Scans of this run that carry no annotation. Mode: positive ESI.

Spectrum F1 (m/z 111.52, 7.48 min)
100.014 ... 28
100.957 ... 100
102.956 ... 92
104.952 ... 38

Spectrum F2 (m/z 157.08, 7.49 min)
115.964 ... 100
133.975 ... 19
157.083 ... 39

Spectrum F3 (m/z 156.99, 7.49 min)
115.964 ... 100
133.975 ... 19

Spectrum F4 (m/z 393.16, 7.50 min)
149.023 ... 89
150.027 ... 90
151.028 ... 42
255.024 ... 100
311.166 ... 5
329.176 ... 29
347.184 ... 14
393.164 ... 81

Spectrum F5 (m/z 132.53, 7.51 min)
100.014 ... 7
100.957 ... 5
101.011 ... 10
115.964 ... 11
117.960 ... 100
118.961 ... 3
118.968 ... 24

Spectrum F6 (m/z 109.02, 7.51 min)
109.065 ... 17
109.076 ... 100
109.101 ... 33

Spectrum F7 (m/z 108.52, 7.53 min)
108.081 ... 100

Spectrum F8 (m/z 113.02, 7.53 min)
105.935 ... 100

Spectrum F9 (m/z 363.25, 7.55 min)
149.023 ... 100
158.964 ... 8
175.075 ... 6
201.127 ... 12
203.070 ... 7
205.085 ... 25
219.138 ... 6
227.092 ... 18
239.091 ... 50
243.138 ... 12
249.149 ... 11
251.124 ... 6
259.133 ... 13
261.148 ... 30
271.132 ... 30
275.127 ... 9
276.135 ... 6
277.143 ... 38
289.144 ... 39
295.153 ... 22
327.195 ... 27
345.207 ... 68

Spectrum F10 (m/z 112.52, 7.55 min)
100.957 ... 100
104.952 ... 91

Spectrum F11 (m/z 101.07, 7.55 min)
101.061 ... 21
101.071 ... 100
101.079 ... 33
101.108 ... 5

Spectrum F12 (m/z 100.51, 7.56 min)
100.076 ... 100
100.112 ... 5
100.957 ... 1

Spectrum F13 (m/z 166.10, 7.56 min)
115.964 ... 15
116.972 ... 5
124.087 ... 100
125.071 ... 10
125.082 ... 4
142.967 ... 16
148.112 ... 4
166.097 ... 48

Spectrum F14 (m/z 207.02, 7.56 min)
115.964 ... 100
116.972 ... 6
133.975 ... 17
165.113 ... 6
165.991 ... 8
184.001 ... 11

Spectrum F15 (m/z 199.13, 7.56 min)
100.076 ... 44
111.117 ... 42
121.101 ... 5
158.153 ... 7
199.130 ... 100

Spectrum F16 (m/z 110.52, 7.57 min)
102.956 ... 100
106.015 ... 35

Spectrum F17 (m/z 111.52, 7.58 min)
100.957 ... 100
102.957 ... 72
104.952 ... 31
106.015 ... 31

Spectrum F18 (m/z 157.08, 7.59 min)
115.964 ... 100
133.975 ... 20
157.083 ... 42

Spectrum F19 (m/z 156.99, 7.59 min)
115.964 ... 100
133.975 ... 19

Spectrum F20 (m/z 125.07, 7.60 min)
107.086 ... 3
125.071 ... 100

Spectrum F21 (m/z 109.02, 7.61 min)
109.076 ... 100
109.101 ... 32

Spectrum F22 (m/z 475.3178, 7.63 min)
118.990 ... 3
181.953 ... 3
251.046 ... 14
307.107 ... 28
363.171 ... 25
388.178 ... 3
460.287 ... 5
475.317 ... 100

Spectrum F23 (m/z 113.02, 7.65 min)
102.954 ... 100

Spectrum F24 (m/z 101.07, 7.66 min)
101.071 ... 100
101.079 ... 27
101.108 ... 3
101.116 ... 2

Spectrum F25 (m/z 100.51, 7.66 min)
100.076 ... 100
100.112 ... 9
100.957 ... 2

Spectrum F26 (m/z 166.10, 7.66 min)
115.964 ... 13
116.972 ... 4
124.087 ... 100
125.071 ... 8
142.967 ... 15
166.097 ... 48

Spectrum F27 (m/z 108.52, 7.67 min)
108.056 ... 8
108.081 ... 100

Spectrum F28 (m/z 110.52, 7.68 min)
102.956 ... 100
107.951 ... 32

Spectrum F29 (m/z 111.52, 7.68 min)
100.014 ... 26
100.957 ... 100
102.957 ... 63
104.952 ... 86
106.015 ... 21
107.013 ... 20

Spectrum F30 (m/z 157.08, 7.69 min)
115.964 ... 100
133.975 ... 17
157.083 ... 39

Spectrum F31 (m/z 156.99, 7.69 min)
115.964 ... 100
133.975 ... 18

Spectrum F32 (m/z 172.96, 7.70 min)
131.930 ... 72
149.940 ... 100

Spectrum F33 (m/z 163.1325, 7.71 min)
105.010 ... 6
105.034 ... 100
107.086 ... 6
117.070 ... 7
121.957 ... 12
123.080 ... 8
139.982 ... 7
145.065 ... 35

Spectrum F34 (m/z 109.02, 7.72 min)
109.065 ... 16
109.076 ... 100
109.101 ... 27

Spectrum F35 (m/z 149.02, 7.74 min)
105.034 ... 12
107.049 ... 1
121.028 ... 17
121.101 ... 1
121.966 ... 1
131.049 ... 3
147.179 ... 1
149.023 ... 100

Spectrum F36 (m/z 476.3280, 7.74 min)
235.052 ... 4
291.114 ... 29
347.176 ... 100
403.238 ... 14

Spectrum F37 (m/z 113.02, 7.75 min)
102.955 ... 100

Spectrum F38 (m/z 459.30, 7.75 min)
235.051 ... 31
291.114 ... 88
347.176 ... 100

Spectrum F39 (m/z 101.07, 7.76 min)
101.060 ... 14
101.071 ... 100
101.079 ... 31
101.107 ... 5
101.116 ... 2

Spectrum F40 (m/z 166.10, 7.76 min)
115.964 ... 11
124.087 ... 100
125.071 ... 8
142.967 ... 17
148.112 ... 3
166.097 ... 48

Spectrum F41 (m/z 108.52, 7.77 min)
103.993 ... 100

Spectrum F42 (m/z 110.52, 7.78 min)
102.957 ... 100
106.015 ... 30
107.951 ... 22

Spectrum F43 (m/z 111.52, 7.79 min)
100.957 ... 100
102.957 ... 40
104.952 ... 43
106.016 ... 17
107.013 ... 37

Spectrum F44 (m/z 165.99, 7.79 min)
115.964 ... 12
124.087 ... 100
125.071 ... 9
142.967 ... 16
148.112 ... 5

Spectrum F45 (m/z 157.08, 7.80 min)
115.964 ... 100
133.975 ... 24
157.084 ... 35

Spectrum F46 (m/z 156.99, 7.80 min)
115.964 ... 100
133.975 ... 18

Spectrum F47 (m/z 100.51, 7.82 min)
100.076 ... 100
100.112 ... 8
100.957 ... 1

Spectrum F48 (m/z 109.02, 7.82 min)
103.422 ... 100

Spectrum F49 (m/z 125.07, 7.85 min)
107.060 ... 2
107.086 ... 2
111.020 ... 2
116.881 ... 1
125.071 ... 100

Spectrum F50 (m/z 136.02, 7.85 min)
109.011 ... 1
109.076 ... 2
111.069 ... 1
117.960 ... 1
136.021 ... 100

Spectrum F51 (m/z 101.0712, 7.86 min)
101.071 ... 100
101.079 ... 20
101.108 ... 4

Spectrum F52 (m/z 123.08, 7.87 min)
105.033 ... 8
108.941 ... 9
123.081 ... 100

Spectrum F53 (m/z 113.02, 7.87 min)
102.955 ... 100
107.932 ... 72

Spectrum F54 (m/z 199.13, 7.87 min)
100.076 ... 36
111.117 ... 24
158.154 ... 7
199.130 ... 100

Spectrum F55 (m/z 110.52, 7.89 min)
102.957 ... 61
106.015 ... 100

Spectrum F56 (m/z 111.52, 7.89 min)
100.957 ... 100
102.957 ... 35
104.952 ... 61
106.015 ... 18

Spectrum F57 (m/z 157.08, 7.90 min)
115.964 ... 100
133.975 ... 19
157.084 ... 34

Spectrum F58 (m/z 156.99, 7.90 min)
115.964 ... 100
116.972 ... 3
133.975 ... 20

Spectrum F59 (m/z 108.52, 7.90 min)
108.081 ... 100

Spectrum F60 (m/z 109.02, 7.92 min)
109.076 ... 100
109.101 ... 22

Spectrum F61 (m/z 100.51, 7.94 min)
100.076 ... 100
100.112 ... 9
100.957 ... 1

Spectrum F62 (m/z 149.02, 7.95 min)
101.951 ... 1
105.034 ... 12
107.050 ... 1
111.044 ... 1
121.028 ... 16
121.038 ... 2
121.101 ... 2
121.966 ... 1
131.050 ... 3
149.023 ... 100

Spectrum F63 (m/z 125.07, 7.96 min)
107.060 ... 2
115.067 ... 1
125.071 ... 100

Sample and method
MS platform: qExactive
Method: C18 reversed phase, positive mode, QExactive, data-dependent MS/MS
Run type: blank
Dataset: Fermentation Festival Samples GNPS
